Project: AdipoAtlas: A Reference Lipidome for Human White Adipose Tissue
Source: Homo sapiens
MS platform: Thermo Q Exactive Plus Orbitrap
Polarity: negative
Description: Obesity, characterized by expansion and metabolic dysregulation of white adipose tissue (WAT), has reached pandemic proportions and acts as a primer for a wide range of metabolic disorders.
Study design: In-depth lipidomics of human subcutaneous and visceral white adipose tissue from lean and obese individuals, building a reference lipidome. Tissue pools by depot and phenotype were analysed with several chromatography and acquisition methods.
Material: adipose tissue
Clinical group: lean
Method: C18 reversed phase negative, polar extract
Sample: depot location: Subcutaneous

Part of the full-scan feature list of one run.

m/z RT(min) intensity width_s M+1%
748.837 1.00 9.3e4 9 -
619.396 1.00 8.7e4 10 -
427.218 1.00 8.7e4 5 -
536.884 1.00 8.3e4 7 -
719.858 1.00 8.3e4 10 -
749.836 1.00 8.2e4 9 -
168.989 1.00 6.9e4 5 -
169.051 1.00 6.4e4 15 -
112.990 1.00 6.1e4 8 -
186.931 1.00 6.0e4 6 -
957.813 1.00 5.6e4 7 -
143.035 1.00 5.2e4 17 -
1190.754 1.00 5.1e4 11 -
792.860 1.01 3.8e5 12 -
229.941 1.01 2.1e5 8 -
339.166 1.01 1.8e5 10 -
276.956 1.01 1.5e5 8 -
128.035 1.01 1.5e5 11 -
360.974 1.01 1.3e5 14 -
210.884 1.01 1.0e5 8 -
198.858 1.01 1.0e5 10 -
783.831 1.01 9.0e4 9 -
753.852 1.01 8.8e4 11 -
195.066 1.01 8.6e4 15 -
384.250 1.01 8.5e4 13 -
141.895 1.01 7.7e4 5 -
213.038 1.01 7.5e4 10 -
1059.794 1.01 7.4e4 5 -
134.047 1.01 6.9e4 9 -
1064.809 1.01 6.5e4 13 -
141.894 1.01 6.2e4 11 -
111.020 1.01 5.9e4 14 -
427.204 1.01 5.4e4 7 -
153.056 1.01 5.2e4 14 -
193.090 1.01 4.9e4 16 -
294.983 1.01 4.7e4 6 -
947.784 1.01 4.4e4 3 -
144.854 1.01 4.4e4 6 -
157.012 1.02 8.5e5 10 5
295.140 1.02 3.3e5 9 -
179.057 1.02 1.8e5 4 -
292.987 1.02 1.4e5 15 -
278.954 1.02 1.2e5 7 -
224.999 1.02 1.1e5 9 -
816.825 1.02 1.1e5 4 -
787.845 1.02 1.1e5 10 -
215.054 1.02 9.6e4 12 -
196.023 1.02 6.3e4 8 -
309.057 1.02 5.0e4 8 -
1132.796 1.02 4.7e4 9 -
172.900 1.03 3.5e5 10 -
171.027 1.03 2.4e5 10 -
142.996 1.03 9.7e4 8 -
919.806 1.03 5.6e4 10 -
180.923 1.03 5.1e4 5 -
377.044 1.03 4.8e4 6 -
148.980 1.03 4.3e4 5 -
855.833 1.04 8.5e4 11 -
138.913 1.04 8.1e4 11 -
189.077 1.04 7.4e4 11 -
133.051 1.04 7.2e4 12 -
227.054 1.04 5.4e4 9 -
890.826 1.04 5.1e4 7 -
822.341 1.04 4.7e4 3 -
222.029 1.04 4.5e4 9 -
124.004 1.04 4.1e4 68 -
860.847 1.04 2.5e5 12 -
139.897 1.04 1.5e5 8 -
444.094 1.04 9.3e4 7 -
214.960 1.04 6.8e4 15 -
446.092 1.04 5.9e4 5 -
174.002 1.04 4.6e4 10 -
164.071 1.05 8.9e4 11 -
302.101 1.05 8.0e4 10 -
346.196 1.05 7.2e4 12 -
793.863 1.05 5.4e4 10 -
138.940 1.05 5.0e4 8 -
740.846 1.05 4.4e4 7 -
164.927 1.05 4.3e4 6 -
174.899 1.06 1.1e5 8 -
100.905 1.06 5.6e4 9 -
241.069 1.07 2.5e5 10 -
996.821 1.07 1.2e5 10 -
186.052 1.07 1.1e5 11 -
259.073 1.07 1.0e5 8 -
758.866 1.07 8.0e4 8 -
225.062 1.07 4.0e4 12 -
121.008 1.07 4.0e4 8 -
213.015 1.08 4.7e5 10 -
203.092 1.08 8.7e4 16 -
105.017 1.08 6.9e4 10 -
159.939 1.08 5.1e4 19 -
161.010 1.08 4.1e4 9 -
103.040 1.09 3.2e5 13 -
145.050 1.09 1.7e5 10 -
232.057 1.09 1.4e5 12 -
402.178 1.09 9.9e4 12 -
241.125 1.09 6.1e4 12 -
214.064 1.09 5.0e4 10 -
181.051 1.09 4.1e4 12 -
147.066 1.10 3.5e5 12 7
115.040 1.10 3.2e5 17 8
115.021 1.10 1.3e5 11 -
157.050 1.10 9.9e4 15 -
216.062 1.10 8.9e4 12 -
138.056 1.10 5.5e4 11 -
113.061 1.10 4.4e4 17 -
245.103 1.10 4.3e4 12 -
260.069 1.11 3.2e5 11 -
131.061 1.11 7.0e4 11 -
185.043 1.11 6.8e4 10 -
187.929 1.11 4.4e4 43 -
700.912 1.11 4.3e4 9 -
161.082 1.11 1.8e5 13 -
159.066 1.11 1.6e5 14 -
126.031 1.11 1.4e5 11 -
367.158 1.11 1.2e5 16 -
428.961 1.11 9.9e4 15 -
204.124 1.11 9.6e4 15 -
201.077 1.11 9.4e4 14 -
152.046 1.11 5.5e4 11 -
196.025 1.12 6.4e5 8 9
117.056 1.12 3.1e5 13 -
215.092 1.12 1.5e5 16 -
229.108 1.12 9.4e4 16 -
170.036 1.12 8.7e4 9 -
127.040 1.12 8.1e4 20 -
183.066 1.12 7.7e4 15 -
304.881 1.12 6.6e4 6 -
227.038 1.12 6.3e4 12 -
253.069 1.12 5.2e4 15 -
129.056 1.13 3.8e5 19 -
171.066 1.13 1.9e5 16 -
171.947 1.13 1.2e5 16 -
306.880 1.13 1.0e5 6 -
496.949 1.13 1.0e5 13 -
632.924 1.13 7.3e4 9 -
227.092 1.13 5.7e4 5 -
263.933 1.13 5.1e4 11 -
257.103 1.13 5.0e4 10 -
143.071 1.14 2.8e5 15 -
197.082 1.14 7.7e4 19 -
139.076 1.15 9.3e4 10 -
564.936 1.15 8.2e4 8 -
158.082 1.15 4.2e4 13 -
260.932 1.16 1.2e6 11 9
264.927 1.16 1.6e5 11 -
582.881 1.16 1.0e5 8 -
274.962 1.16 9.4e4 13 -
255.085 1.16 9.2e4 12 -
245.139 1.16 7.8e4 12 -
188.111 1.16 6.7e4 10 -
718.856 1.16 4.5e4 7 -
141.056 1.16 4.4e4 16 -
146.025 1.16 4.0e4 16 -
158.975 1.17 9.3e5 47 -
187.097 1.17 9.0e5 11 -
121.029 1.17 8.2e5 16 10
388.996 1.17 6.6e5 7 17
185.082 1.17 2.7e5 17 -
137.024 1.17 1.7e5 12 -
217.108 1.17 1.4e5 16 -
514.893 1.17 1.3e5 8 -
598.853 1.17 1.1e5 9 -
666.841 1.17 7.3e4 9 -
734.828 1.17 6.0e4 8 -
219.124 1.17 4.5e4 11 -
392.896 1.17 4.2e4 8 -
273.134 1.17 4.1e4 16 -
163.033 1.17 8.8e5 9 10
131.071 1.17 7.9e5 10 -
325.059 1.17 4.2e5 8 16
175.097 1.17 2.5e5 11 -
180.016 1.17 2.4e5 9 -
151.040 1.17 2.3e5 12 -
199.098 1.17 2.1e5 13 11
167.071 1.17 1.4e5 11 -
213.113 1.17 1.3e5 13 -
236.078 1.17 1.2e5 9 -
207.060 1.17 1.1e5 8 -
243.124 1.17 1.1e5 16 -
228.969 1.17 8.3e4 11 -
208.073 1.17 6.2e4 8 -
183.005 1.17 5.6e4 14 -
241.108 1.17 5.3e4 15 -
172.098 1.17 4.9e4 9 -
127.076 1.17 4.4e4 15 -
144.045 1.18 1.8e5 10 -
530.866 1.18 1.2e5 9 -
231.124 1.18 8.7e4 13 -
407.208 1.18 7.3e4 10 -
259.119 1.18 6.9e4 11 -
386.981 1.18 6.0e4 7 -
262.958 1.18 4.4e4 8 -
188.101 1.19 9.3e4 10 -
135.045 1.19 8.2e4 11 -
650.868 1.19 6.3e4 8 -
118.030 1.19 4.3e4 10 -
193.087 1.19 4.0e4 12 -
394.891 1.20 6.1e5 12 7
198.041 1.20 1.5e5 12 -
446.906 1.20 1.3e5 10 -
155.071 1.20 1.0e5 15 -
219.060 1.20 6.4e4 10 -
132.075 1.20 5.7e4 11 -
165.031 1.20 4.8e4 8 -
252.073 1.20 4.7e4 10 -
165.068 1.21 1.5e5 14 -
462.878 1.21 1.4e5 13 -
199.059 1.21 9.4e4 11 -
193.051 1.21 5.6e4 12 -
245.956 1.21 4.7e4 8 -
223.098 1.21 4.6e4 18 -
214.145 1.21 4.1e4 11 -
226.971 1.22 1.6e5 11 -
270.961 1.22 1.2e5 10 -
177.049 1.22 8.7e4 9 -
362.941 1.22 7.8e4 11 -
179.071 1.22 5.6e4 13 -
272.959 1.22 5.6e4 10 -
322.904 1.22 4.1e4 10 -
189.017 1.23 4.4e4 8 -
257.104 1.23 4.2e4 7 -
189.113 1.24 2.3e5 11 -
241.145 1.24 7.2e4 34 -
222.985 1.24 5.8e4 59 -
365.888 1.24 5.1e4 14 -
183.103 1.24 2.8e5 11 14
157.087 1.24 2.5e5 13 -
228.160 1.24 7.3e4 8 -
201.113 1.25 3.0e5 15 14
422.957 1.25 1.1e5 7 -
211.098 1.25 9.9e4 18 -
225.113 1.25 8.9e4 13 22
424.955 1.25 7.0e4 9 -
257.140 1.25 6.7e4 29 -
181.087 1.25 6.6e4 12 -
139.023 1.25 4.6e4 11 -
255.124 1.25 4.3e4 13 -
159.103 1.26 4.6e5 22 -
146.090 1.26 1.3e5 9 -
215.129 1.27 1.0e5 18 -
239.129 1.27 6.1e4 17 -
209.039 1.28 3.1e5 10 -
213.074 1.28 1.5e5 10 -
227.129 1.28 1.1e5 17 16
209.095 1.28 8.4e4 17 -
369.174 1.29 1.0e5 12 29
360.828 1.29 8.8e4 7 -
358.831 1.29 6.8e4 7 -
230.961 1.29 6.6e4 11 -
168.030 1.29 6.5e4 14 -
362.826 1.29 5.2e4 8 -
209.085 1.29 4.6e4 8 -
138.020 1.30 6.7e5 11 -
243.179 1.31 2.4e5 10 -
228.010 1.31 7.6e4 7 -
150.002 1.32 1.1e5 10 -
197.118 1.32 5.1e4 19 -
203.129 1.33 8.6e4 15 -
322.951 1.33 4.1e4 9 -
223.055 1.34 4.3e5 10 12
102.949 1.34 3.6e5 121 -
310.164 1.34 9.7e4 10 17
141.092 1.34 6.6e4 15 -
336.859 1.34 6.2e4 36 -
263.878 1.34 5.1e4 10 -
182.021 1.34 4.9e4 17 -
173.118 1.35 4.4e5 12 -
185.118 1.35 1.5e5 19 -
320.953 1.35 5.4e4 9 -
191.932 1.35 4.4e4 51 -
267.002 1.37 2.3e5 9 -
174.122 1.37 4.7e4 11 -
400.859 1.37 4.0e4 8 -
353.161 1.38 2.1e5 8 19
165.979 1.38 1.4e5 10 -
152.035 1.39 2.5e5 10 -
159.887 1.39 6.1e4 17 -
125.097 1.40 7.5e4 20 -
160.106 1.40 4.0e4 21 -
132.868 1.41 1.0e6 26 -
300.963 1.41 8.4e5 9 12
225.897 1.41 5.2e5 50 -
197.902 1.41 2.3e5 47 -
162.026 1.41 2.0e5 8 -
199.134 1.41 2.0e5 9 -
310.992 1.41 1.9e5 9 12
237.070 1.41 1.4e5 10 -
187.134 1.41 1.3e5 21 -
269.001 1.41 9.6e4 9 -
321.117 1.41 7.4e4 23 -
135.902 1.41 4.1e4 34 -
215.868 1.42 7.7e5 47 3
169.087 1.42 2.7e5 22 -
127.870 1.42 2.3e5 47 -
304.959 1.42 1.2e5 8 -
239.949 1.42 1.1e5 50 -
119.907 1.42 6.3e4 54 -
233.931 1.42 4.8e4 52 -
443.831 1.42 4.2e4 46 -
217.144 1.43 6.8e4 14 -
103.920 1.43 6.6e4 93 -
122.894 1.43 5.0e4 46 -
227.894 1.43 1.7e5 48 -
329.233 1.43 4.6e4 11 -
207.931 1.44 4.8e5 93 4
171.103 1.44 4.0e5 22 13
146.961 1.44 1.3e5 18 -
213.873 1.44 5.6e4 46 -
472.834 1.44 5.2e4 48 -
249.153 1.46 4.4e4 11 -
219.845 1.49 5.2e4 49 -
188.951 1.49 4.5e4 5 -
304.909 1.49 4.6e4 52 -
280.192 1.50 8.5e4 17 -
217.865 1.53 4.9e5 49 -
173.926 1.53 4.6e5 84 -
205.840 1.53 3.2e5 45 -
289.069 1.53 1.3e5 13 -
114.934 1.54 9.9e4 77 -
166.051 1.54 8.2e4 13 -
117.929 1.55 2.1e5 80 -
262.933 1.55 8.6e4 15 -
187.874 1.56 1.1e5 46 -
165.894 1.56 4.4e4 51 -
115.921 1.58 1.0e6 128 -
199.899 1.58 7.6e4 46 -
125.873 1.59 3.6e5 48 -
207.837 1.59 3.2e5 45 -
144.923 1.59 2.0e5 73 -
222.085 1.59 1.7e5 13 -
179.981 1.59 1.1e5 128 -
163.897 1.59 1.1e5 67 -
189.871 1.59 7.5e4 43 -
211.134 1.62 7.5e4 15 -
297.107 1.62 2.0e5 12 -
123.902 1.62 1.1e5 47 -
228.960 1.62 7.9e4 220 -
298.202 1.62 4.2e4 18 -
195.811 1.62 4.0e4 36 -
150.983 1.63 2.8e5 144 -
152.978 1.63 6.5e4 146 -
161.850 1.63 5.9e4 43 -
239.903 1.63 5.7e4 38 -
210.950 1.63 4.0e4 54 -
134.988 1.64 8.1e4 103 -
163.941 1.64 5.4e4 50 -
180.982 1.64 4.8e4 106 -
197.808 1.64 4.7e4 38 -
213.150 1.64 4.2e4 27 -
174.926 1.65 6.9e4 49 -
290.197 1.66 5.0e4 16 -
235.926 1.68 6.3e5 119 3
187.942 1.68 8.4e4 187 -
236.078 1.68 8.2e4 13 -
339.074 1.68 7.6e4 11 -
184.916 1.68 5.0e4 59 -
207.103 1.68 1.2e5 13 -
207.919 1.68 5.3e4 50 -
146.923 1.69 1.0e5 173 -
307.856 1.69 6.1e4 54 -
338.859 1.69 4.7e4 50 -
196.885 1.70 5.3e4 99 -
209.834 1.74 1.1e5 44 -
229.874 1.74 7.8e4 50 -
135.031 1.74 6.9e4 14 -
371.901 1.74 6.3e4 61 -
219.863 1.75 8.0e4 46 -
118.927 1.75 6.5e4 54 -
253.145 1.75 1.0e5 16 -
229.144 1.76 8.6e4 12 -
288.937 1.76 5.6e4 27 -
193.087 1.78 1.4e5 12 -
163.847 1.78 5.5e4 43 -
148.919 1.78 5.0e4 144 -
169.833 1.79 7.2e4 153 -
243.160 1.79 4.8e4 17 -
113.926 1.79 4.2e4 62 -
177.092 1.80 4.2e4 13 -
270.208 1.81 5.0e4 15 -
176.962 1.83 6.3e4 186 -
136.892 1.83 4.2e4 45 -
295.155 1.86 4.8e4 15 -
157.863 1.86 4.4e4 45 -
160.957 1.87 6.2e4 11 -
134.895 1.87 1.2e5 52 -
288.937 1.87 6.3e4 7 -
162.954 1.87 4.7e4 10 -
132.868 1.91 9.3e5 7 -
293.087 1.94 6.1e4 12 -
299.919 1.94 4.5e4 51 -
167.837 1.95 8.1e4 154 -
201.150 1.97 4.2e4 31 -
288.937 2.00 5.8e4 5 -
214.051 2.00 4.9e4 13 -
236.105 2.04 4.6e5 4 -
610.292 2.05 1.2e5 18 40
497.138 2.13 1.1e5 13 26
143.108 2.14 4.1e4 22 -
